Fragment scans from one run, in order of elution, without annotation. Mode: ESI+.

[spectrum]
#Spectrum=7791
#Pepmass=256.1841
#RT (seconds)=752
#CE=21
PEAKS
{256.1840, 999}
{194.0092, 50}
{125.1071, 9}
{88.0758, 6}

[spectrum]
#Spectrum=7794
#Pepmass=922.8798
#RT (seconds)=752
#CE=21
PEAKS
{922.8804, 999}
{312.8528, 39}
{273.1465, 37}
{597.9362, 37}
{570.5882, 35}
{393.0769, 33}
{177.0637, 33}
{218.1447, 33}
{221.9363, 33}
{195.1310, 32}
{525.3049, 32}
{220.1253, 30}

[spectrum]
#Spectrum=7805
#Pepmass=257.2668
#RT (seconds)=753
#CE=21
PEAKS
{257.2669, 999}
{195.0126, 31}
{196.0054, 11}
{59.9654, 9}
{147.8242, 8}
{201.1199, 8}
{226.8658, 8}
{115.9834, 8}

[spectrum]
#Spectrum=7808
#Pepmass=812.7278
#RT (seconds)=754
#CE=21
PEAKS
{207.9990, 999}
{184.0729, 409}
{492.1678, 379}
{465.9709, 372}
{108.9433, 370}
{326.7382, 349}
{144.9789, 341}

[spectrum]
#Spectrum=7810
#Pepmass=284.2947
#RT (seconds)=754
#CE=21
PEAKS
{284.2947, 999}
{88.0756, 6}

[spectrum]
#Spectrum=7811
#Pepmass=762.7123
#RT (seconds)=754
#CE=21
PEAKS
{762.7127, 999}
{184.0739, 182}
{102.1281, 166}
{545.5119, 132}
{100.1122, 120}
{98.0951, 114}
{588.9811, 112}
{263.9167, 109}
{659.6308, 106}
{153.0287, 102}
{405.8743, 102}
{94.0757, 99}

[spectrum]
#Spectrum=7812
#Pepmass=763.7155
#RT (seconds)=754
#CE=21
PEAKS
{102.1276, 999}
{763.7161, 51}

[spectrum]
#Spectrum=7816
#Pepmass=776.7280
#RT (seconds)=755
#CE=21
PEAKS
{776.7286, 999}
{102.1279, 564}
{542.4461, 372}
{96.9221, 355}

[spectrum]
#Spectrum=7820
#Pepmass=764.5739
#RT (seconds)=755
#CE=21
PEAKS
{102.1277, 999}
{764.5740, 363}

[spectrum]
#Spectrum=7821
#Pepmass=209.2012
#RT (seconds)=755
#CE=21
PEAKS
{209.2010, 999}
{149.0233, 41}

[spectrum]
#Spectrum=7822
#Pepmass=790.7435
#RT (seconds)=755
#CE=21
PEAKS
{88.1120, 999}
{605.5497, 347}
{790.7424, 98}
{435.6546, 52}
{584.2971, 48}
{649.6279, 43}
{741.9212, 42}
{404.9479, 41}
{119.0061, 37}

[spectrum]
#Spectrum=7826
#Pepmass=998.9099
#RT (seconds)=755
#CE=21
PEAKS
{998.9071, 999}
{426.1359, 110}
{236.8413, 93}
{578.8029, 92}
{148.9187, 90}
{972.5516, 89}
{104.0551, 82}

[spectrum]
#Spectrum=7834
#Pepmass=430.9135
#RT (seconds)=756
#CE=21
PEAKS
{158.9641, 999}
{430.9146, 183}
{64.9775, 131}
{60.0808, 55}
{98.9844, 41}
{311.2947, 39}
{52.9219, 33}
{324.7797, 29}
{255.2310, 28}
{132.9386, 27}
{66.0116, 25}
{133.1541, 24}

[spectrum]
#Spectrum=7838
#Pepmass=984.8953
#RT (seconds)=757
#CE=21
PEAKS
{984.9038, 999}
{455.3113, 88}
{357.9557, 76}
{469.8758, 74}
{561.6194, 74}
{402.4942, 74}
{189.9384, 72}
{498.1898, 69}
{212.8209, 64}

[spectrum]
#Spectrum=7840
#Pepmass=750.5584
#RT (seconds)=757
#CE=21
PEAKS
{88.1120, 999}
{750.5583, 592}

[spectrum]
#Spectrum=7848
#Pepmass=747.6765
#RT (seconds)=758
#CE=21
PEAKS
{369.3521, 999}
{184.0736, 667}
{528.3286, 653}
{138.1430, 570}
{88.1122, 510}

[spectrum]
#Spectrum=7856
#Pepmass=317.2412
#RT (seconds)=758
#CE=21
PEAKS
{102.1277, 999}
{85.9912, 97}

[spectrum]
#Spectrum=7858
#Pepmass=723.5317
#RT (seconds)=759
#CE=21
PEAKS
{723.5314, 999}
{664.4546, 320}
{608.3940, 278}
{552.3312, 170}
{663.4484, 63}
{607.3905, 62}
{82.1179, 56}
{422.8911, 55}
{76.0642, 54}
{238.8346, 53}
{120.9528, 51}
{260.2843, 48}
{98.9770, 47}

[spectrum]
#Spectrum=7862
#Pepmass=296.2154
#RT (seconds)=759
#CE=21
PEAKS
{296.2154, 999}
{207.1855, 441}
{125.1072, 212}

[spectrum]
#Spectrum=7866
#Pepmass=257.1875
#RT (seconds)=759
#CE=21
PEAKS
{257.1876, 999}
{195.0127, 35}
{196.0047, 15}
{194.0089, 12}
{219.0729, 11}
{134.0654, 11}
{76.0434, 11}
{190.0285, 10}
{238.0983, 10}

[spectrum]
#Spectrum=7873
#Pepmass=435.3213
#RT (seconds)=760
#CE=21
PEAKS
{435.3256, 999}
{374.6635, 324}
{312.9539, 301}
{120.1045, 298}
{204.1674, 271}

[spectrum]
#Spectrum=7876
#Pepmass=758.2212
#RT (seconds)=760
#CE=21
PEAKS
{758.2204, 999}
{299.0617, 291}
{429.0886, 180}
{281.0511, 126}
{355.0695, 121}
{359.0282, 112}
{503.1066, 103}
{415.0357, 102}
{221.0848, 70}
{149.0445, 65}
{239.0951, 62}
{341.0176, 57}
{202.0899, 50}
{167.0552, 48}
{225.0426, 47}
{184.0736, 46}
{288.2839, 30}
{527.6962, 29}
{295.1029, 28}
{453.3322, 28}
{428.0164, 26}
{590.1236, 26}
{470.2301, 24}
{344.8255, 24}

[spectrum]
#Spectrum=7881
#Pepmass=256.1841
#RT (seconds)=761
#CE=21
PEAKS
{256.1840, 999}
{194.0092, 50}
{88.0757, 9}

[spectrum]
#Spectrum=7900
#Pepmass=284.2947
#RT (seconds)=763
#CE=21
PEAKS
{284.2946, 999}
{284.0564, 15}

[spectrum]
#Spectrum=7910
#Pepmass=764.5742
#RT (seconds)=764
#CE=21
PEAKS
{102.1277, 999}
{764.5741, 373}

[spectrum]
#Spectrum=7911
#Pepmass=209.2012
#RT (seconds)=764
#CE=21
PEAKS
{209.2010, 999}
{149.0233, 50}
{167.0342, 7}

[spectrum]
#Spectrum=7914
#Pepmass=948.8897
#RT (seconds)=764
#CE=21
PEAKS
{948.8916, 999}
{632.0360, 39}
{102.1277, 36}
{781.9960, 33}
{896.0926, 31}
{404.0984, 30}
{150.0088, 28}
{927.8125, 27}

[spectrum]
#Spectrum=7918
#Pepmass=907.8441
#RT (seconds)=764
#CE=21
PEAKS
{907.8494, 999}
{607.5563, 342}
{606.5491, 333}
{605.5405, 280}
{608.5598, 214}
{604.5379, 152}
{634.5795, 65}
{430.0905, 64}
{95.0856, 58}
{328.1939, 53}
{194.9449, 49}
{281.0508, 49}
{392.4152, 47}
{146.8383, 47}
{659.2347, 46}
{560.3215, 45}
{835.5977, 44}
{355.0690, 43}
{413.4851, 42}

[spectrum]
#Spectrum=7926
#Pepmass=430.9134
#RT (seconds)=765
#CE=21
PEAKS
{158.9640, 999}
{430.9140, 137}
{64.9774, 121}
{60.0808, 115}
{200.8122, 32}
{68.0315, 31}
{97.0919, 29}
{84.1199, 28}

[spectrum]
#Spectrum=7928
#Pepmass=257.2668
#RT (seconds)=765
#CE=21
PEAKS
{257.2668, 999}
{195.0128, 27}
{196.0056, 11}
{226.0598, 9}
{103.0839, 9}

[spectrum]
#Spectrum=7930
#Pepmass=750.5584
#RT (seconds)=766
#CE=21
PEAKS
{88.1121, 999}
{750.5585, 611}

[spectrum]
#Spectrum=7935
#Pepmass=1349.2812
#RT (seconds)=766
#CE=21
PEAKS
{369.3518, 999}
{696.6658, 209}
{192.0759, 86}
{1237.8517, 68}
{1192.1232, 67}
{234.1274, 62}
{233.1562, 58}

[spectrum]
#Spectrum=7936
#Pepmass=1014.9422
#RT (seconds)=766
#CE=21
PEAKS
{1014.9416, 999}
{462.5161, 59}
{682.9526, 54}
{564.3218, 49}
{932.3381, 48}
{886.1578, 48}
{387.3385, 44}
{963.2749, 44}
{624.8318, 40}

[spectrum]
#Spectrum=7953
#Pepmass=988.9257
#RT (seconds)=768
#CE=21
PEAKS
{988.9306, 999}
{842.9955, 67}
{865.5409, 66}
{528.2508, 60}
{103.9418, 59}

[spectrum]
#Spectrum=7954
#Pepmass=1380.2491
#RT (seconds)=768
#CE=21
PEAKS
{701.6202, 999}
{333.2765, 91}
{702.6260, 72}
{1380.2474, 72}
{423.3621, 23}
{186.1136, 23}
{153.8295, 22}
{361.2990, 21}
{445.0818, 20}

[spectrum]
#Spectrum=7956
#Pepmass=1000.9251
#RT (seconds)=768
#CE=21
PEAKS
{806.3810, 999}
{896.2852, 921}
{327.0363, 897}
{112.8795, 854}
{296.8303, 825}
{155.9697, 819}

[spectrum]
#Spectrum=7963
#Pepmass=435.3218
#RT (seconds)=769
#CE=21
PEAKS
{435.3246, 999}
{384.4512, 275}
{55.9152, 247}
{234.1865, 244}
{189.9308, 198}

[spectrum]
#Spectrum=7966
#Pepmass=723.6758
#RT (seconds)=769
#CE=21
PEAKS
{664.4584, 999}
{203.0855, 691}
{608.3931, 672}
{552.3334, 324}
{369.3495, 234}
{370.3544, 165}
{493.5685, 154}
{607.3921, 154}
{138.1727, 153}
{625.4432, 149}
{81.0554, 138}

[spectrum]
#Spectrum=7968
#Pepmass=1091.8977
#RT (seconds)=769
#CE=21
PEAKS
{413.2660, 999}
{701.4080, 83}
{476.5596, 81}
{888.3727, 78}
{236.7427, 73}
{137.1667, 72}
{155.9252, 71}
{325.0042, 69}
{370.8559, 68}
{424.2808, 68}
{628.7486, 67}
{226.8992, 67}
{371.2840, 67}
{131.0594, 65}

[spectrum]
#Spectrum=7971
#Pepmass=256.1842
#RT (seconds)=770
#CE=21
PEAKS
{256.1840, 999}
{194.0093, 50}
{125.1073, 8}
{88.0756, 7}

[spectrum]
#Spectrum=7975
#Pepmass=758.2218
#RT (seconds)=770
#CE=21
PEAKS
{758.2211, 999}
{299.0617, 259}
{281.0508, 162}
{415.0363, 141}
{359.0280, 132}
{503.1069, 114}
{429.0874, 111}
{355.0696, 91}
{341.0178, 84}
{221.0841, 81}
{225.0429, 77}
{149.0449, 69}
{239.0953, 53}
{184.0738, 42}
{95.0571, 34}
{229.9023, 31}
{721.1185, 31}
{625.1351, 30}
{344.9760, 29}
{167.0554, 26}
{165.0657, 26}
{101.1224, 25}
{95.9160, 24}
{80.8906, 23}

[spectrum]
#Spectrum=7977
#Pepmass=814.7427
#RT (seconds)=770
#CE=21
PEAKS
{814.7426, 999}
{184.0735, 577}
{629.5484, 317}
{364.0926, 264}
{398.3278, 260}
{381.2518, 253}
{373.7753, 252}
{172.0184, 251}
{318.7227, 247}

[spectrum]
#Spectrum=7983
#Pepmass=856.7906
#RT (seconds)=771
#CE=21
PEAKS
{102.1277, 999}
{856.7835, 96}
{711.3978, 61}
{625.1769, 56}
{726.8471, 49}
{519.0495, 46}
{725.1584, 46}
{92.8730, 45}

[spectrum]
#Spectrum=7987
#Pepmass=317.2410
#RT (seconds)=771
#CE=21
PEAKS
{102.1278, 999}
{181.0300, 114}
{103.9758, 99}
{64.0653, 93}
{130.1394, 93}
{211.1735, 88}
{58.0546, 87}
{202.2458, 78}

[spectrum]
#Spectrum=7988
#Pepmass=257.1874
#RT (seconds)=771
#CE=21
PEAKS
{257.1876, 999}
{195.0126, 41}
{196.0049, 13}
{137.0135, 11}
{73.9598, 11}
{193.9517, 11}
{74.9462, 10}

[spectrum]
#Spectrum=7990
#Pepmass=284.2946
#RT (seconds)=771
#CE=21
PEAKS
{284.2946, 999}
{284.0553, 14}

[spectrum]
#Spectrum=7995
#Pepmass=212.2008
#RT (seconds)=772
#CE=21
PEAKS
{212.2008, 999}
{140.1433, 96}
{152.1434, 71}
{112.1120, 43}
{72.0807, 31}
{86.0964, 29}
{154.1593, 24}
{170.1536, 22}
{100.1120, 14}
{84.0808, 12}
{74.9966, 11}
{91.0009, 11}
{70.0651, 10}
{152.1067, 10}
{107.9127, 10}
{111.8867, 9}

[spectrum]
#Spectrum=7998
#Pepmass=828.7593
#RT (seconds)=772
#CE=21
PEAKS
{828.7549, 999}
{245.1348, 984}
{131.8763, 952}
{424.7958, 915}
{583.5871, 902}
{335.0425, 873}
{108.8677, 804}
{512.8043, 796}

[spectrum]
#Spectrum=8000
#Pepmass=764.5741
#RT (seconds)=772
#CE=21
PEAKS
{102.1277, 999}
{764.5740, 383}

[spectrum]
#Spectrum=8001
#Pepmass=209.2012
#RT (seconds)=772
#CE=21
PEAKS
{209.2011, 999}
{149.0232, 42}
{167.0338, 9}

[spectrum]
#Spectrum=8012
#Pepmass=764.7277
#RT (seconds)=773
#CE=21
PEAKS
{102.1277, 999}
{103.1311, 26}

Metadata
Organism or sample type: Homo sapiens; human cytomegalovirus
Acquired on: Thermo Orbitrap Exploris 240
Study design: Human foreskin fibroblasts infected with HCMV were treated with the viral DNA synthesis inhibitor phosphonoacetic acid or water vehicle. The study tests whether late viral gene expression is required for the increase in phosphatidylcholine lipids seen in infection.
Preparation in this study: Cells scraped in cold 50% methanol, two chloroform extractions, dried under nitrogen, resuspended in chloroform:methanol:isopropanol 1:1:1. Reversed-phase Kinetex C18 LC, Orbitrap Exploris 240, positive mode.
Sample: method: positive mode, reversed phase C18; treatment: HCMV infection with vehicle (water); material: cultured primary fibroblast cells; time: 72 hours post infection; strain: primary human foreskin fibroblasts (HFF)
Project: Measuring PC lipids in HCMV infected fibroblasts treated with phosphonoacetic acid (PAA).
